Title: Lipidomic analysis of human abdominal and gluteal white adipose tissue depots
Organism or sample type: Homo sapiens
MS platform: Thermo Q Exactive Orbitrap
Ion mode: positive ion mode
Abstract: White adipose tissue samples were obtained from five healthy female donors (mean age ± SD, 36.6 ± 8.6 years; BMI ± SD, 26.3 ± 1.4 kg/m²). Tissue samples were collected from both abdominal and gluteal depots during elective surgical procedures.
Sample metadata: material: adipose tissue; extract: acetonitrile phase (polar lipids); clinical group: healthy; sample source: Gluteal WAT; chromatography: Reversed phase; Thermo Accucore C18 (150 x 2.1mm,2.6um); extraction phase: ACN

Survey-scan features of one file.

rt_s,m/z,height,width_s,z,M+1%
1806,711.8236,6.1e4,51,-,-
1806,774.2742,5.5e4,27,-,-
1809,557.4464,8.9e4,855,-,-
1809,687.2032,7.5e4,681,-,-
1809,905.7605,5.1e4,13,-,-
1811,251.2010,2.4e5,892,-,-
1814,478.9283,9.1e4,388,-,-
1814,328.2485,5.9e4,66,-,-
1814,537.3956,5.2e4,16,-,-
1814,460.2936,5.1e4,48,-,-
1817,412.8542,3.3e5,513,-,-
1817,497.4256,8.7e4,1159,-,-
1817,835.7726,6.7e4,196,-,-
1819,341.0944,6.8e4,401,-,-
1819,684.4908,6.1e4,51,-,-
1819,317.3056,5.7e4,22,-,-
1819,862.7515,5.5e4,32,-,-
1819,682.8901,5.2e4,24,-,-
1822,415.2736,3.3e5,713,-,-
1822,252.1893,1.2e5,1291,-,-
1822,672.7787,1.0e5,321,-,-
1822,267.1579,8.3e4,462,-,-
1822,846.4864,7.3e4,486,-,-
1825,478.1795,8.0e4,823,-,-
1825,310.2375,6.6e4,61,-,-
1825,356.3894,6.3e4,436,-,-
1825,255.1961,5.0e4,37,-,-
1828,554.4636,8.6e4,507,-,-
1828,585.4779,6.9e4,170,-,-
1828,353.2689,6.4e4,558,-,-
1830,385.2357,1.5e5,601,-,-
1830,674.7758,1.0e5,345,-,-
1830,633.8075,6.9e4,417,-,-
1830,991.8060,6.0e4,45,-,-
1830,701.7949,5.3e4,45,-,-
1830,270.3161,5.1e4,35,-,-
1833,437.8763,3.3e5,1062,-,-
1833,273.1856,2.3e5,620,-,-
1833,454.2937,1.2e5,1283,-,-
1833,464.9125,1.1e5,305,-,-
1833,269.2482,9.4e4,1264,-,-
1833,391.3418,6.9e4,85,-,-
1833,891.7857,6.1e4,61,-,-
1833,311.2951,5.7e4,13,-,-
1836,353.9015,6.2e4,48,-,-
1836,350.0643,5.8e4,32,-,-
1838,341.2330,5.3e4,32,-,-
1841,522.3860,8.6e4,446,-,-
1841,742.7631,8.2e4,300,-,-
1841,1024.7431,5.3e4,45,-,-
1841,325.2721,4.8e4,16,-,-
1843,615.4876,9.4e4,882,-,-
1843,450.3585,5.4e4,21,-,-
1846,425.2159,3.2e5,1224,-,-
1846,442.3023,2.0e5,713,-,-
1846,455.3144,1.6e5,638,-,-
1846,628.4998,1.2e5,761,-,-
1846,699.7976,1.0e5,340,-,-
1846,371.1020,8.5e4,874,-,-
1846,659.5147,7.0e4,444,-,-
1846,774.2741,6.1e4,45,-,-
1846,559.5185,6.0e4,51,-,-
1846,315.1790,5.6e4,16,-,-
1849,414.8508,6.7e4,48,-,-
1849,325.2930,6.1e4,26,-,-
1851,261.0774,1.9e5,350,-,-
1854,271.1158,6.8e4,271,-,-
1854,261.1491,6.0e4,19,-,-
1854,300.1142,5.9e4,21,-,-
1854,409.2724,5.4e4,19,-,-
1857,450.8967,1.0e5,276,-,-
1857,363.3113,9.5e4,898,-,-
1857,325.2003,5.9e4,103,-,-
1857,402.3585,5.4e4,13,-,-
1857,307.1901,5.2e4,32,-,-
1859,618.3499,2.5e5,785,-,-
1859,803.5439,6.6e4,13,-,-
1859,481.2849,6.4e4,79,-,-
1862,480.8418,2.7e5,449,-,-
1862,363.2535,1.2e5,531,-,-
1862,352.2469,6.3e4,34,-,-
1862,371.8853,5.9e4,74,-,-
1862,325.2723,5.1e4,21,-,-
1865,505.8643,2.5e5,1040,-,-
1865,394.3025,2.5e5,1219,-,-
1865,659.2887,1.6e5,441,-,-
1865,367.2466,6.1e4,72,-,-
1865,295.1525,5.5e4,24,-,-
1867,476.3302,5.2e4,29,-,-
1870,285.2066,6.6e4,103,-,-
1870,329.1596,5.7e4,69,-,-
1870,357.2042,5.7e4,69,-,-
1873,291.2536,2.0e5,825,-,-
1873,260.9495,8.1e4,443,-,-
1873,804.8493,6.1e4,24,-,-
1873,430.2660,5.8e4,34,-,-
1873,537.3961,5.8e4,56,-,-
1873,794.8199,5.2e4,26,-,-
1875,252.9978,2.1e5,582,-,-
1875,293.1735,8.9e4,422,-,-
1875,255.1597,7.1e4,1213,-,-
1875,328.2486,4.8e4,53,-,-
1878,552.1983,9.8e4,1216,-,-
1878,740.7664,8.6e4,396,-,-
1878,330.2644,6.0e4,19,-,-
1881,820.7796,1.2e5,236,-,-
1881,570.4378,9.6e4,276,-,-
1881,470.3339,9.4e4,462,-,-
1881,436.8594,6.7e4,58,-,-
1881,697.8507,6.0e4,29,-,-
1881,803.5440,5.4e4,21,-,-
1881,311.2952,5.1e4,29,-,-
1883,421.8894,1.2e5,252,-,-
1883,269.1368,7.0e4,183,-,-
1883,1024.7422,6.9e4,69,-,-
1886,284.9108,2.0e5,675,-,-
1886,370.2957,6.2e4,151,-,-
1886,765.8378,5.9e4,21,-,-
1886,270.2147,5.6e4,90,-,-
1888,684.8046,2.0e5,268,-,-
1888,295.2125,7.7e4,751,-,-
1888,711.8240,6.7e4,90,-,-
1891,337.2354,1.0e5,713,-,-
1891,551.5043,9.0e4,534,-,-
1891,335.2213,7.3e4,654,-,-
1891,600.8902,5.6e4,56,-,-
1894,284.2955,3.9e5,1264,-,-
1894,838.7509,1.6e5,529,-,-
1894,614.9034,7.2e4,109,-,-
1894,270.3161,6.8e4,34,-,-
1894,876.7396,6.0e4,127,-,-
1896,864.7663,2.5e5,620,1,54
1896,453.3264,2.0e5,847,-,-
1896,892.7969,1.8e5,88,1,66
1896,752.7920,1.6e5,247,-,-
1896,890.7837,1.4e5,42,-,-
1896,880.7634,8.7e4,82,1,87
1896,862.7510,8.6e4,21,-,-
1896,352.9845,8.4e4,388,-,-
1896,654.5686,6.8e4,24,-,-
1896,879.7486,6.3e4,26,-,-
1896,329.3613,5.5e4,40,-,-
1899,474.3800,5.9e4,37,-,-
1902,709.8264,1.9e5,300,-,-
1902,385.1550,1.8e5,654,-,-
1902,459.3032,8.8e4,919,-,-
1902,518.8845,8.2e4,231,-,-
1902,416.3547,7.6e4,446,-,-
1902,314.2779,6.5e4,56,-,-
1902,682.8906,6.2e4,56,-,-
1902,698.5942,5.9e4,50,-,-
1902,336.2388,5.5e4,48,-,-
1902,544.8922,5.0e4,16,-,-
1904,546.8326,4.1e5,409,-,-
1904,469.3302,2.5e5,620,-,-
1904,426.2190,7.4e4,305,-,-
1907,614.8200,3.7e5,303,-,-
1907,348.9909,2.2e5,531,-,-
1907,641.8390,2.1e5,289,-,-
1907,836.7349,1.1e5,561,-,-
1907,839.7535,8.9e4,537,-,-
1907,337.2166,8.1e4,702,-,-
1907,353.2306,6.8e4,302,-,-
1907,808.7530,6.7e4,247,-,-
1907,699.5971,6.6e4,19,-,-
1907,353.9015,6.5e4,45,-,-
1907,311.1274,6.3e4,74,-,-
1910,726.8323,6.7e4,29,-,-
1910,537.3958,6.0e4,37,-,-
1910,464.8954,5.1e4,24,-,-
1912,309.2047,2.0e5,895,-,-
1912,335.2566,7.4e4,585,-,-
1912,303.2901,7.3e4,21,-,-
1915,429.2621,1.8e5,380,-,-
1915,546.9158,8.7e4,310,-,-
1915,325.2929,6.1e4,29,-,-
1915,409.3729,5.9e4,29,-,-
1915,391.3419,5.9e4,37,-,-
1918,268.2125,1.1e5,1266,-,-
1918,489.8771,1.0e5,281,-,-
1918,307.1901,6.0e4,66,-,-
1918,559.5185,5.7e4,82,-,-
1918,679.3678,5.6e4,82,-,-
1920,422.8827,5.5e5,308,-,-
1920,573.8516,2.4e5,999,-,-
1920,616.8171,2.3e5,310,-,-
1920,253.1805,1.3e5,53,-,-
1920,537.1678,8.7e4,181,-,-
1920,670.5637,6.0e4,27,-,-
1920,891.7861,6.0e4,37,-,-
1920,310.2375,5.4e4,16,-,-
1920,405.2643,5.1e4,19,-,-
1923,410.8572,4.9e5,523,-,-
1923,954.7572,1.2e5,210,-,-
1923,271.1158,6.9e4,53,-,-
1923,779.8121,6.5e4,32,-,-
1923,267.2325,5.2e4,29,-,-
1923,270.3162,5.2e4,21,-,-
1926,336.1294,3.6e5,713,-,-
1926,682.8074,3.0e5,279,-,-
